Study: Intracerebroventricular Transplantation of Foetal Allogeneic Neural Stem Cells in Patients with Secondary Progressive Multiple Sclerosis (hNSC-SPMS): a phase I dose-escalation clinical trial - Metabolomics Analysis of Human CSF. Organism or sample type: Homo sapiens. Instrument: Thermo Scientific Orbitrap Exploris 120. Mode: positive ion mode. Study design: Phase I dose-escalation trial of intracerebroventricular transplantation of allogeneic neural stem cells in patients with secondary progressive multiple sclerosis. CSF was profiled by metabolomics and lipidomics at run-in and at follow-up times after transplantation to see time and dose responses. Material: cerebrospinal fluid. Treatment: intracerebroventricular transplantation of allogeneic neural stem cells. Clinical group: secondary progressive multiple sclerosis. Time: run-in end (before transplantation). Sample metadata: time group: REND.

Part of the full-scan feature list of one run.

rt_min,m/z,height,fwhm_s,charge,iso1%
1.91,480.1573,4.8e4,5,-,-
1.91,195.1227,4.6e4,3,-,-
1.92,140.0683,4.0e5,6,-,-
1.92,198.1489,3.9e5,1,-,-
1.92,171.0139,3.2e5,1,-,-
1.92,194.0299,3.1e5,1,-,-
1.92,171.0992,2.9e5,1,-,-
1.92,327.2167,1.4e5,1,-,-
1.92,291.1956,9.8e4,1,-,-
1.92,227.1280,8.6e4,7,-,-
1.92,309.1671,8.3e4,5,-,-
1.92,154.1227,5.7e4,2,-,-
1.92,339.1414,5.5e4,3,-,-
1.92,174.0292,5.2e4,6,-,-
1.92,209.1174,5.2e4,9,-,-
1.92,138.0550,5.2e4,1,-,-
1.92,250.1414,3.5e5,1,-,-
1.92,367.2091,2.9e5,1,1,19
1.92,228.1594,1.8e5,1,-,-
1.92,197.0000,1.4e5,1,-,-
1.92,112.5279,9.6e4,9,-,-
1.92,277.1046,6.9e4,4,-,-
1.92,337.1622,6.3e4,9,-,-
1.92,223.0939,5.7e4,4,-,-
1.93,267.1566,3.5e5,2,-,-
1.93,153.0546,3.2e5,1,-,-
1.93,345.2272,3.0e5,1,-,-
1.93,131.5336,2.0e5,17,-,-
1.93,593.1580,1.7e5,21,-,-
1.93,287.0174,1.7e5,2,-,-
1.93,127.1119,1.6e5,4,-,-
1.93,265.0354,1.4e5,1,-,-
1.93,145.1223,1.0e5,3,-,-
1.93,227.1642,9.6e4,3,-,-
1.93,364.9602,6.2e4,2,-,-
1.93,218.0424,3.5e5,1,-,-
1.93,239.1615,1.4e5,2,-,-
1.93,123.0918,5.7e4,1,-,-
1.93,90.9768,8.3e5,1,-,-
1.93,177.0397,6.8e5,1,-,-
1.93,168.0550,6.7e5,1,-,-
1.93,150.0445,5.6e5,1,-,-
1.93,302.0200,4.2e5,1,-,-
1.93,191.0710,3.9e5,1,-,-
1.93,158.9641,3.4e5,1,-,-
1.93,166.1121,3.3e5,1,-,-
1.93,159.9692,3.1e5,1,-,-
1.93,192.0506,2.4e5,1,-,-
1.93,172.9563,2.3e5,7,-,-
1.93,135.0030,2.1e5,1,-,-
1.93,199.1693,2.1e5,2,-,-
1.93,283.0304,1.8e5,2,-,-
1.93,207.0867,1.7e5,1,-,-
1.93,383.2176,1.6e5,1,-,-
1.93,180.9898,1.5e5,1,-,-
1.93,232.9855,1.5e5,1,-,-
1.93,140.1071,1.4e5,1,-,-
1.93,341.0335,1.4e5,2,-,-
1.93,195.9934,1.3e5,15,-,-
1.93,186.9810,1.1e5,2,-,-
1.93,139.9880,1.1e5,12,-,-
1.93,174.0400,9.6e4,1,-,-
1.93,68.9935,9.5e4,12,-,-
1.93,80.9479,9.3e4,1,-,-
1.93,295.1897,9.2e4,2,-,-
1.93,345.1885,9.0e4,1,-,-
1.93,181.9882,8.5e4,2,-,-
1.93,178.0393,7.2e4,1,-,-
1.93,184.1696,6.8e4,2,-,-
1.93,174.9534,6.7e4,8,-,-
1.93,151.0353,6.7e4,3,-,-
1.94,169.0347,3.4e5,1,-,-
1.94,279.1202,2.2e5,2,-,-
1.94,151.0241,2.0e5,1,-,-
1.94,205.1311,1.8e5,1,-,-
1.94,169.1223,1.2e5,3,-,-
1.94,128.1071,1.2e5,3,-,-
1.94,187.1327,1.1e5,2,-,-
1.94,274.1649,7.2e4,2,-,-
1.94,309.2272,8.2e5,1,1,16
1.94,266.1726,2.9e5,1,-,-
1.94,244.1907,1.8e5,2,-,-
1.94,90.0084,1.5e5,2,-,-
1.94,114.0173,8.4e4,8,-,-
1.94,296.1832,6.0e4,1,-,-
1.95,628.1952,4.9e5,11,1,49
1.95,145.9855,2.8e5,15,-,-
1.95,371.2404,2.0e5,1,-,-
1.95,349.2585,1.6e5,1,-,-
1.95,702.2141,1.3e5,8,1,65
1.95,295.2268,1.2e5,3,-,-
1.95,281.1356,9.7e4,3,-,-
1.95,293.1359,9.5e4,6,-,-
1.95,202.1438,9.0e4,2,-,-
1.95,313.2374,8.6e4,2,-,-
1.95,386.9423,6.3e4,2,-,-
1.95,259.1540,5.6e4,9,-,-
1.95,101.0963,5.5e4,3,-,-
1.95,110.5219,6.1e5,15,-,-
1.95,207.0991,3.9e5,2,-,-
1.95,107.0705,2.9e5,2,-,-
1.95,345.2271,1.7e5,1,-,-
1.95,271.1151,1.3e5,1,-,-
1.95,247.2268,6.6e4,1,-,-
1.95,262.1412,6.6e4,1,-,-
1.95,112.5195,5.8e4,3,-,-
1.95,123.1170,4.6e4,3,-,-
1.96,177.1274,6.6e5,1,-,-
1.96,212.1645,5.8e5,1,-,-
1.96,198.1489,4.3e5,1,-,-
1.96,367.2091,4.1e5,1,1,19
1.96,252.1570,3.6e5,1,-,-
1.96,230.1751,3.5e5,1,-,-
1.96,118.5278,2.2e5,14,-,-
1.96,301.1621,2.0e5,1,-,-
1.96,159.1168,1.7e5,1,-,-
1.96,147.9837,1.4e5,16,-,-
1.96,269.1387,8.0e4,5,-,-
1.96,89.0598,7.7e4,1,-,-
1.96,152.9949,7.2e4,14,-,-
1.96,708.1699,6.5e4,17,-,-
1.96,215.1279,6.3e4,2,-,-
1.96,207.1591,6.8e5,1,-,-
1.96,327.2167,2.7e5,1,-,-
1.96,109.5218,2.2e5,14,-,-
1.96,427.2208,5.9e4,21,-,-
1.96,649.1249,4.8e4,4,-,-
1.97,264.1570,8.6e5,1,-,-
1.97,279.2043,5.9e5,1,-,-
1.97,257.2224,3.3e5,1,-,-
1.97,251.1617,2.9e5,1,-,-
1.97,329.1935,2.8e5,1,-,-
1.97,88.5092,1.8e5,12,-,-
1.97,273.1672,1.7e5,1,-,-
1.97,287.1465,1.2e5,1,-,-
1.97,556.1727,8.6e4,14,-,-
1.97,291.1203,5.9e4,6,-,-
1.97,115.0731,7.8e5,1,-,-
1.97,242.1751,3.6e5,1,-,-
1.97,73.0468,3.0e5,1,-,-
1.97,91.0575,2.4e5,1,-,-
1.97,363.2165,1.6e5,1,-,-
1.97,555.1764,1.4e5,11,-,-
1.97,223.1302,1.3e5,3,-,-
1.97,131.0888,1.2e5,1,-,-
1.97,243.1591,7.3e4,1,-,-
1.97,152.1070,6.2e4,2,-,-
1.97,328.1418,5.8e4,1,-,-
1.97,381.1886,5.0e4,3,-,-
1.98,211.0965,5.4e5,1,-,-
1.98,179.0637,2.4e5,1,-,-
1.98,249.1097,2.4e5,2,-,-
1.98,123.9645,1.9e5,11,-,-
1.98,202.0161,8.0e4,2,-,-
1.98,111.0806,8.0e4,2,-,-
1.98,225.1487,6.7e4,13,-,-
1.98,219.0991,5.8e4,3,-,-
1.98,183.0781,6.2e5,1,-,-
1.98,205.0600,2.5e5,1,-,-
1.98,139.0755,2.4e5,1,-,-
1.98,301.2850,1.6e5,1,-,-
1.98,217.0811,1.3e5,2,-,-
1.98,277.1046,1.1e5,1,-,-
1.98,129.1275,9.6e4,2,-,-
1.98,197.1173,5.6e4,5,-,-
1.98,327.2530,5.1e4,15,-,-
1.98,109.0226,4.3e5,14,-,-
1.98,154.1227,4.2e5,1,-,-
1.98,121.9663,2.9e5,14,-,-
1.98,230.2478,2.4e5,1,-,-
1.98,90.0085,1.8e5,2,-,-
1.98,119.0138,1.5e5,14,-,-
1.98,103.9556,1.3e5,14,-,-
1.98,181.1586,1.3e5,1,-,-
1.98,305.1360,8.4e4,4,-,-
1.98,595.1556,5.7e4,17,-,-
1.98,225.1122,5.5e4,2,-,-
1.99,255.1202,3.8e5,1,-,-
1.99,198.1853,1.8e5,2,-,-
1.99,99.0807,1.4e5,2,-,-
1.99,142.1227,1.2e5,2,-,-
1.99,309.2036,7.5e4,5,-,-
1.99,156.1383,7.4e4,2,-,-
1.99,145.9792,4.9e4,12,-,-
1.99,363.1779,4.7e4,7,-,-
1.99,129.0912,4.7e4,1,-,-
1.99,183.1379,4.6e5,2,-,-
1.99,161.0961,4.5e5,1,-,-
1.99,238.1203,3.7e5,1,-,-
1.99,280.1883,2.9e5,1,-,-
1.99,165.1274,2.2e5,2,-,-
1.99,295.1515,1.9e5,2,-,-
1.99,201.1486,1.8e5,2,-,-
1.99,258.2064,1.5e5,1,-,-
1.99,240.1570,1.1e5,1,-,-
1.99,323.1465,8.5e4,7,-,-
1.99,203.0855,7.8e4,2,-,-
1.99,245.2111,6.1e4,6,-,-
1.99,596.2236,5.3e4,6,-,-
2.00,405.2848,8.1e5,2,1,22
